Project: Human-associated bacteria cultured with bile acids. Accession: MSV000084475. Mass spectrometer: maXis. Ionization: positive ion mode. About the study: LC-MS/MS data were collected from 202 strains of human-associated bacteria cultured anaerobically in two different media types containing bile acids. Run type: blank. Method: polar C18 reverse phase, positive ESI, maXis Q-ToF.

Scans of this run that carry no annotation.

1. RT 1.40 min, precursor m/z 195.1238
"135.0423","1.00"
"107.0491","0.42"
"108.0504","0.18"
"128.9485","0.11"
"163.0448","0.11"
"110.1040","0.11"
"147.9410","0.09"
"129.9556","0.08"
"132.9033","0.08"
"98.9855","0.08"

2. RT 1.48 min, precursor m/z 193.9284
"135.0452","1.00"
"107.0498","0.38"
"155.9729","0.11"
"152.9070","0.09"
"156.9462","0.08"
"170.9139","0.08"
"100.0206","0.08"
"136.0217","0.06"
"136.0501","0.06"
"188.9240","0.06"

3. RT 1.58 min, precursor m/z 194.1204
"135.0443","1.00"
"107.0487","0.21"
"188.9252","0.14"
"194.1234","0.12"
"117.9679","0.11"
"154.9400","0.11"
"170.9139","0.10"
"186.9378","0.08"
"163.0612","0.08"
"82.9324","0.08"

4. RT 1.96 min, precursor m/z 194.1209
"107.0502","1.00"
"135.0448","0.89"
"154.9439","0.14"
"134.8975","0.13"
"136.0497","0.13"
"136.9297","0.12"
"150.9301","0.12"
"77.0366","0.12"
"100.9913","0.12"
"123.9635","0.12"

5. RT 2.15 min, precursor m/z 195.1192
"135.0437","1.00"
"107.0491","0.45"
"180.9059","0.16"
"136.0457","0.14"
"188.9380","0.08"
"121.0495","0.08"
"154.0712","0.08"
"135.9207","0.08"
"92.0579","0.07"
"95.0543","0.07"

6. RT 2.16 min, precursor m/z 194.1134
"135.0438","1.00"
"107.0490","0.44"
"170.9126","0.14"
"123.0926","0.10"
"105.0342","0.09"
"121.9709","0.09"
"167.1211","0.09"
"186.9292","0.08"
"128.9803","0.07"
"152.9032","0.07"

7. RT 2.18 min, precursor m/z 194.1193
"135.0445","1.00"
"107.0491","0.75"
"194.1212","0.12"
"136.0471","0.10"
"82.9358","0.07"
"79.0584","0.06"
"89.0391","0.06"
"170.9173","0.06"
"152.9552","0.05"
"86.9484","0.05"

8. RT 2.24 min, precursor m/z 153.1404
"153.1391","1.00"
"96.0797","0.11"
"103.9954","0.08"
"116.9336","0.08"
"120.0438","0.06"
"134.9471","0.06"
"125.1045","0.06"
"85.9449","0.05"
"98.0839","0.05"
"136.0368","0.05"

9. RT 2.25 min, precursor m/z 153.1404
"153.1396","1.00"
"124.0985","0.13"
"90.9478","0.11"
"111.9865","0.09"
"118.9218","0.09"
"131.0834","0.08"
"134.9427","0.07"
"125.1047","0.07"
"92.9005","0.07"
"113.9300","0.07"

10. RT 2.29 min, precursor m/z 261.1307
"137.9614","1.00"
"103.0531","0.95"
"98.9816","0.93"
"219.8710","0.80"
"155.0632","0.79"
"186.9250","0.79"
"206.9184","0.79"
"84.9589","0.69"
"244.1376","0.67"
"88.0392","0.64"

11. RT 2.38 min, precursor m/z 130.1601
"90.9024","1.00"
"90.9479","0.45"
"100.9451","0.25"
"84.9590","0.22"
"113.9630","0.18"
"77.9991","0.13"
"87.0031","0.12"
"78.9977","0.10"
"126.9238","0.10"
"108.9576","0.09"

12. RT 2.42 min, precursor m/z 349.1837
"349.1806","1.00"
"196.0279","0.12"
"140.9435","0.11"
"227.0187","0.11"
"256.1597","0.10"
"107.0858","0.10"
"184.8811","0.10"
"229.0820","0.09"
"347.0334","0.09"
"204.9676","0.09"

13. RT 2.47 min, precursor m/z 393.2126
"393.2075","1.00"
"138.0641","0.13"
"106.0492","0.12"
"273.9753","0.11"
"227.8862","0.11"
"197.9492","0.10"
"303.1909","0.10"
"248.0954","0.10"
"228.8926","0.10"
"341.7599","0.09"

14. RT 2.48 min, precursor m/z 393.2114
"393.2115","1.00"
"309.1380","0.11"
"150.8993","0.11"
"138.9740","0.10"
"256.9418","0.10"
"176.9843","0.10"
"242.0847","0.10"
"341.0521","0.10"
"303.3463","0.10"
"156.9885","0.10"

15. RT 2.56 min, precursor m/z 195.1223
"135.0430","1.00"
"107.0483","0.67"
"115.9453","0.14"
"173.0619","0.14"
"158.9924","0.11"
"141.9524","0.08"
"180.9153","0.08"
"101.9403","0.07"
"84.9641","0.07"
"109.0277","0.06"

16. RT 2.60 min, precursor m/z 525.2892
"525.2866","1.00"
"459.0517","0.13"
"338.9537","0.13"
"88.9828","0.12"
"471.3346","0.12"
"305.3624","0.11"
"364.4060","0.11"
"294.9465","0.10"
"438.7834","0.10"
"304.9185","0.09"

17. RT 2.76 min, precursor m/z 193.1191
"135.0445","1.00"
"107.0480","0.21"
"136.0464","0.15"
"170.9133","0.11"
"142.9634","0.10"
"133.0660","0.10"
"186.9318","0.10"
"154.0160","0.09"
"134.9521","0.08"
"130.9783","0.08"

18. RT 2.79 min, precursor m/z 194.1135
"135.0451","1.00"
"107.0485","0.51"
"168.9247","0.13"
"78.0410","0.10"
"109.9403","0.10"
"178.9189","0.10"
"97.9659","0.09"
"179.0237","0.09"
"92.9004","0.09"
"112.9655","0.09"

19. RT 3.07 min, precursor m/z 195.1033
"135.0451","1.00"
"107.0505","0.39"
"84.9602","0.10"
"137.0923","0.09"
"109.0301","0.08"
"118.0745","0.08"
"133.9575","0.06"
"154.9410","0.05"
"142.9294","0.05"
"154.0172","0.05"

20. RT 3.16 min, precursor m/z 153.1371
"153.1398","1.00"
"84.9592","0.14"
"126.0340","0.14"
"127.9975","0.12"
"96.0798","0.10"
"123.0470","0.10"
"136.9247","0.07"
"113.9103","0.05"

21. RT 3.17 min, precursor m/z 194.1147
"135.0444","1.00"
"107.0497","0.58"
"194.1167","0.13"
"83.9749","0.08"
"179.0870","0.07"
"173.0179","0.07"
"84.9586","0.06"
"116.9664","0.06"
"150.9052","0.05"
"91.9893","0.05"

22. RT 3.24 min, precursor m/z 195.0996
"135.0435","1.00"
"107.0483","0.36"
"134.0036","0.12"
"186.9335","0.10"
"134.9593","0.09"
"125.0365","0.08"
"143.9740","0.08"
"153.0244","0.08"
"118.9938","0.08"
"98.9897","0.08"

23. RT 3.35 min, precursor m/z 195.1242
"135.0441","1.00"
"107.0486","0.79"
"155.9745","0.18"
"189.0310","0.11"
"192.9846","0.10"
"139.9817","0.09"
"109.9251","0.08"
"154.0021","0.08"
"132.9680","0.08"
"170.9681","0.07"

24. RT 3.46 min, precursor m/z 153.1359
"153.1392","1.00"
"113.9677","0.11"
"97.0831","0.11"
"127.0046","0.09"
"114.9697","0.08"
"125.1025","0.08"
"83.9299","0.07"
"137.0256","0.05"
"114.0004","0.05"

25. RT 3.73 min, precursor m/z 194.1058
"135.0435","1.00"
"107.0477","0.66"
"84.9591","0.10"
"170.9155","0.08"
"170.9624","0.07"
"77.0371","0.07"
"91.0595","0.07"
"82.0650","0.07"
"137.0512","0.07"
"99.0528","0.07"

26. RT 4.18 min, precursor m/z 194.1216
"135.0448","1.00"
"84.9593","0.15"
"168.9468","0.12"
"137.0702","0.11"
"188.9327","0.11"
"115.0538","0.10"
"107.0486","0.10"
"170.9152","0.10"
"136.9115","0.10"
"85.9471","0.08"

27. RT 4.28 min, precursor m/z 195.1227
"135.0433","1.00"
"107.0513","0.43"
"91.0539","0.15"
"84.9632","0.09"
"149.9636","0.09"
"136.0435","0.09"
"165.0237","0.09"
"154.0753","0.08"
"183.9145","0.07"
"141.1411","0.07"

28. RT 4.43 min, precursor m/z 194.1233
"135.0427","1.00"
"107.0492","0.50"
"79.0515","0.26"
"136.0473","0.19"
"170.9112","0.18"
"115.9451","0.10"
"190.9602","0.10"
"139.0341","0.10"
"97.9874","0.08"
"84.9402","0.08"

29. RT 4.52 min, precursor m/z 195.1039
"135.0443","1.00"
"107.0498","0.49"
"124.9483","0.14"
"112.9678","0.07"
"149.0408","0.07"
"131.9240","0.07"
"169.0496","0.06"
"190.8575","0.06"
"178.1373","0.06"
"111.9266","0.06"

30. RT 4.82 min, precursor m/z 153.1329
"131.9208","1.00"
"136.9308","0.72"
"100.9451","0.69"
"108.0109","0.63"
"130.8924","0.62"
"116.9955","0.58"
"90.9046","0.52"
"96.0824","0.52"
"81.9603","0.49"
"128.0056","0.45"

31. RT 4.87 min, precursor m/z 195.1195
"135.0438","1.00"
"107.0474","0.43"
"137.0519","0.18"
"180.9120","0.15"
"136.0452","0.10"
"79.0534","0.09"
"129.9292","0.09"
"158.9508","0.09"
"141.9548","0.09"
"130.0680","0.08"

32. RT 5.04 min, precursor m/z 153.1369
"153.1406","1.00"
"134.9575","0.10"
"113.9634","0.09"
"109.0750","0.08"
"98.0808","0.07"
"132.8844","0.07"
"117.0706","0.07"
"129.0233","0.07"
"145.0652","0.07"
"116.9291","0.06"

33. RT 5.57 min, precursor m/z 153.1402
"153.1384","1.00"
"90.9461","0.15"
"115.9616","0.11"
"132.9813","0.11"
"110.0973","0.11"
"147.0347","0.11"
"88.9911","0.10"
"145.0656","0.09"
"96.9356","0.08"
"127.0893","0.08"

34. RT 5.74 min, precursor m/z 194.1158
"135.0465","1.00"
"107.0485","0.33"
"150.9353","0.15"
"185.9313","0.15"
"136.9335","0.13"
"108.0534","0.09"
"118.0346","0.09"
"190.0640","0.09"
"151.0727","0.08"
"100.9368","0.08"

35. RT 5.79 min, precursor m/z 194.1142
"135.0438","1.00"
"107.0486","0.37"
"91.0543","0.16"
"116.9718","0.13"
"152.0789","0.10"
"108.0517","0.09"
"135.9330","0.09"
"149.9596","0.08"
"184.9340","0.08"
"80.9460","0.08"

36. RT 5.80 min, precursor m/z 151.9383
"125.1057","1.00"
"122.0959","0.66"
"90.9433","0.65"
"83.9305","0.62"
"98.0832","0.53"
"76.9283","0.52"
"94.8977","0.52"
"84.9603","0.51"
"81.0481","0.46"
"96.0790","0.45"

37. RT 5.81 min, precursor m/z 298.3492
"298.3484","1.00"
"186.2227","0.73"
"84.9582","0.18"
"139.8869","0.11"
"295.1653","0.09"
"212.2432","0.08"
"167.1496","0.07"
"255.0860","0.07"
"181.8657","0.07"
"184.8893","0.07"

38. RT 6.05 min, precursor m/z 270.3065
"186.2215","1.00"
"102.1273","0.35"
"217.0413","0.30"
"180.9343","0.28"
"245.0954","0.28"
"208.8345","0.27"
"222.1385","0.27"
"247.0972","0.26"
"118.9920","0.25"
"193.0345","0.25"

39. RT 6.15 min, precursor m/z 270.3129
"270.3168","1.00"
"186.2219","0.57"
"187.2257","0.14"
"81.0710","0.08"
"263.1096","0.08"
"136.9610","0.07"
"144.9649","0.06"
"109.1004","0.06"
"180.9099","0.06"
"204.1268","0.06"

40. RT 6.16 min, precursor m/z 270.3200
"186.2230","1.00"
"98.9763","0.21"
"90.0580","0.20"
"133.9690","0.17"
"203.9611","0.13"
"246.1089","0.12"
"123.1203","0.12"
"100.1155","0.11"
"162.9184","0.11"
"214.0445","0.11"

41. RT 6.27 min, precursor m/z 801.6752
"184.0746","1.00"
"539.5212","0.39"
"538.5165","0.26"
"185.0794","0.11"
"540.5179","0.06"
"676.4436","0.06"
"670.9589","0.05"
"579.7349","0.05"
"495.0192","0.05"
"98.9829","0.05"

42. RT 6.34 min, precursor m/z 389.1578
"247.0453","1.00"
"229.0358","0.72"
"287.0568","0.53"
"323.0766","0.36"
"211.0257","0.34"
"305.0674","0.25"
"288.0569","0.20"
"91.0541","0.18"
"161.0160","0.17"
"340.3549","0.16"

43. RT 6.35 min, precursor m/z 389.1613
"247.0463","1.00"
"229.0347","0.63"
"287.0565","0.62"
"211.0246","0.57"
"323.0788","0.50"
"91.0552","0.45"
"305.0690","0.23"
"269.0456","0.20"
"230.0376","0.18"
"288.0552","0.12"

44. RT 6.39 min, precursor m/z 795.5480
"795.5364","1.00"
"538.5165","0.46"
"184.0717","0.40"
"539.5195","0.09"
"518.1810","0.09"
"327.2881","0.08"
"282.9277","0.08"
"597.2142","0.08"
"381.1227","0.08"
"264.2750","0.07"

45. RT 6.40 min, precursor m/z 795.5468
"795.5374","1.00"
"538.5207","0.76"
"184.0725","0.40"
"539.5227","0.16"
"264.2655","0.10"
"520.4426","0.08"
"521.5330","0.07"
"135.9732","0.07"
"317.2099","0.06"
"312.2873","0.06"

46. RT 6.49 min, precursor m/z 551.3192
"551.3179","1.00"
"411.0933","0.09"
"170.0623","0.08"
"265.0720","0.08"
"246.9204","0.07"
"447.2868","0.07"
"117.9913","0.07"
"535.3264","0.07"
"212.0414","0.06"
"259.1213","0.06"

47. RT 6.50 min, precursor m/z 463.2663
"463.2648","1.00"
"184.0768","0.39"
"359.2315","0.16"
"171.0650","0.15"
"269.0137","0.12"
"373.1312","0.10"
"245.0244","0.10"
"343.9930","0.09"
"250.9660","0.09"
"339.1433","0.09"

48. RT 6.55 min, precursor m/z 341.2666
"341.2651","1.00"
"125.0843","0.10"
"157.0727","0.10"
"223.2066","0.09"
"78.0395","0.08"
"133.0312","0.07"
"208.8563","0.07"
"135.0022","0.06"
"215.8523","0.06"
"97.1035","0.06"

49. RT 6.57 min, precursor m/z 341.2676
"341.2647","1.00"
"339.2453","0.10"
"86.0611","0.10"
"157.1423","0.09"
"149.1349","0.09"
"105.0358","0.09"
"130.1115","0.07"
"175.0067","0.07"
"106.0388","0.06"
"107.0883","0.06"

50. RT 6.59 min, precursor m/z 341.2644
"341.2664","1.00"
"184.8909","0.14"
"162.9154","0.11"
"233.1041","0.11"
"83.0481","0.09"
"93.0687","0.09"
"295.2400","0.09"
"121.0645","0.07"
"284.1173","0.07"
"197.0465","0.07"

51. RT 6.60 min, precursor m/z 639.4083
"639.4066","1.00"
"637.1193","0.05"
"272.1646","0.04"
"468.1663","0.04"
"177.0919","0.04"
"226.9516","0.04"
"90.9766","0.04"
"403.1776","0.04"
"132.9867","0.04"
"421.1524","0.04"

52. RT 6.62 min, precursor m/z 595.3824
"595.3823","1.00"
"89.0635","0.06"
"399.1207","0.06"
"271.0117","0.05"
"409.1222","0.05"
"321.1779","0.05"
"592.3807","0.05"
"184.0714","0.05"
"212.0416","0.05"
"114.0920","0.05"

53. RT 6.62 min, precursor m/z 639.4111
"639.4114","1.00"
"637.1197","0.28"
"184.8888","0.19"
"239.2437","0.15"
"259.1400","0.15"
"89.0599","0.14"
"308.8334","0.14"
"515.2820","0.14"
"346.7992","0.14"
"423.0178","0.13"

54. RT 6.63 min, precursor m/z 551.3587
"551.3580","1.00"
"159.0769","0.09"
"492.3175","0.08"
"280.2654","0.08"
"132.9996","0.08"
"100.0126","0.08"
"184.8869","0.08"
"333.1778","0.07"
"287.0593","0.07"
"328.9468","0.07"

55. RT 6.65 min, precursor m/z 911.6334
"911.6309","1.00"
"794.6263","0.44"
"657.3595","0.39"
"853.6664","0.29"
"305.9789","0.23"
"670.6116","0.22"
"86.0957","0.19"
"549.7998","0.18"
"893.7904","0.18"
"284.8178","0.17"

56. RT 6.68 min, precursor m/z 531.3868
"531.3879","1.00"
"283.2619","0.05"
"529.3802","0.04"
"305.0745","0.02"
"287.1499","0.02"
"160.0319","0.02"
"185.8898","0.02"
"168.8924","0.02"
"191.0289","0.02"
"149.0957","0.01"

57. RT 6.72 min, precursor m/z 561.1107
"561.1071","1.00"
"475.1787","0.09"
"427.7884","0.08"
"351.0300","0.08"
"405.7418","0.08"
"226.0673","0.07"
"281.2937","0.07"
"151.0709","0.07"
"287.2813","0.07"
"171.0001","0.07"

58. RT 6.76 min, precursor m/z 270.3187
"270.3158","1.00"
"186.2220","0.32"
"187.2251","0.12"
"254.2469","0.06"
"228.2308","0.05"
"102.1259","0.04"
"97.0977","0.04"
"184.2063","0.04"
"240.2326","0.04"
"85.0996","0.03"

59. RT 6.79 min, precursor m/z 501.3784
"501.3810","1.00"
"499.3500","0.25"
"226.9551","0.20"
"410.1182","0.14"
"252.8743","0.12"
"162.9961","0.11"
"249.1470","0.11"
"176.1326","0.11"
"157.1167","0.10"
"238.9071","0.10"

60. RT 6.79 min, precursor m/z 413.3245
"413.3246","1.00"
"282.2892","0.09"
"367.2246","0.09"
"127.0665","0.08"
"119.0886","0.08"
"186.0131","0.08"
"311.3073","0.08"
"211.1516","0.07"
"207.2121","0.07"
"286.3152","0.07"

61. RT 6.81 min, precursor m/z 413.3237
"413.3254","1.00"
"251.0436","0.08"
"151.9922","0.07"
"240.0002","0.06"
"193.0848","0.06"
"85.0987","0.06"
"153.0902","0.06"
"264.2740","0.06"
"281.2587","0.06"
"295.1540","0.05"

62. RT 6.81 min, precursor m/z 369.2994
"369.2980","1.00"
"267.0007","0.42"
"197.0592","0.27"
"285.0123","0.25"
"116.9724","0.19"
"167.0566","0.19"
"184.8867","0.19"
"311.2961","0.17"
"268.0010","0.16"
"268.9730","0.16"

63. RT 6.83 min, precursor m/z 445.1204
"443.3332","1.00"
"400.7711","0.12"
"149.0450","0.10"
"317.8059","0.09"
"125.0015","0.08"
"309.1432","0.08"
"149.0270","0.08"
"167.0438","0.08"
"357.7902","0.07"
"157.0197","0.07"

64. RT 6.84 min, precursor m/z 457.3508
"457.3509","1.00"
"230.2515","0.13"
"264.2725","0.12"
"428.3180","0.12"
"91.0265","0.11"
"123.1196","0.11"
"455.3254","0.11"
"240.2357","0.11"
"223.1326","0.10"
"225.1045","0.10"

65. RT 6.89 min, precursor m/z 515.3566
"515.3584","1.00"
"283.2596","0.18"
"256.2679","0.15"
"389.2924","0.09"
"448.3034","0.09"
"469.3816","0.09"
"122.0208","0.09"
"137.0931","0.09"
"205.0437","0.09"
"268.9955","0.09"

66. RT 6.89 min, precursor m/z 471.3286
"471.3280","1.00"
"195.0972","0.19"
"241.2359","0.14"
"86.0997","0.12"
"121.0192","0.12"
"279.0264","0.12"
"232.1395","0.11"
"162.0417","0.11"
"282.2809","0.11"
"140.9721","0.10"

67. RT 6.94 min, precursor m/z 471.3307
"471.3305","1.00"
"240.2348","0.19"
"469.3210","0.13"
"334.0882","0.10"
"151.1019","0.08"
"80.9523","0.07"
"153.1328","0.07"
"212.2439","0.07"
"209.0766","0.07"
"169.0453","0.07"

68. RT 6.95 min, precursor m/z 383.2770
"383.2751","1.00"
"184.0734","0.12"
"95.0811","0.10"
"133.9725","0.09"
"182.0742","0.09"
"365.3098","0.08"
"349.0045","0.07"
"159.0071","0.07"
"364.3588","0.07"
"86.0966","0.06"

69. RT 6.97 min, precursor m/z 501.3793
"501.3759","1.00"
"226.9516","0.19"
"252.8811","0.15"
"90.9765","0.14"
"284.8204","0.14"
"266.1693","0.14"
"336.9431","0.14"
"240.2294","0.12"
"392.1688","0.12"
"105.0327","0.11"

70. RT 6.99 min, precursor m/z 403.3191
"403.3190","1.00"
"184.0762","0.21"
"393.9780","0.20"
"390.2092","0.19"
"288.8053","0.15"
"99.0250","0.14"
"315.2795","0.13"
"254.9457","0.13"
"158.9635","0.12"
"303.2333","0.12"

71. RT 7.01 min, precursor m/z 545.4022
"545.3998","1.00"
"90.9760","0.07"
"113.0629","0.06"
"543.3580","0.05"
"216.9176","0.05"
"262.9680","0.04"
"301.1386","0.04"
"323.1634","0.04"
"331.1680","0.04"
"95.0842","0.04"

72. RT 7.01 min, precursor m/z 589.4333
"589.4290","1.00"
"587.5528","0.21"
"184.8830","0.16"
"128.9550","0.11"
"293.0602","0.11"
"519.2712","0.10"
"226.9633","0.10"
"342.7932","0.10"
"264.9130","0.09"
"315.1606","0.09"
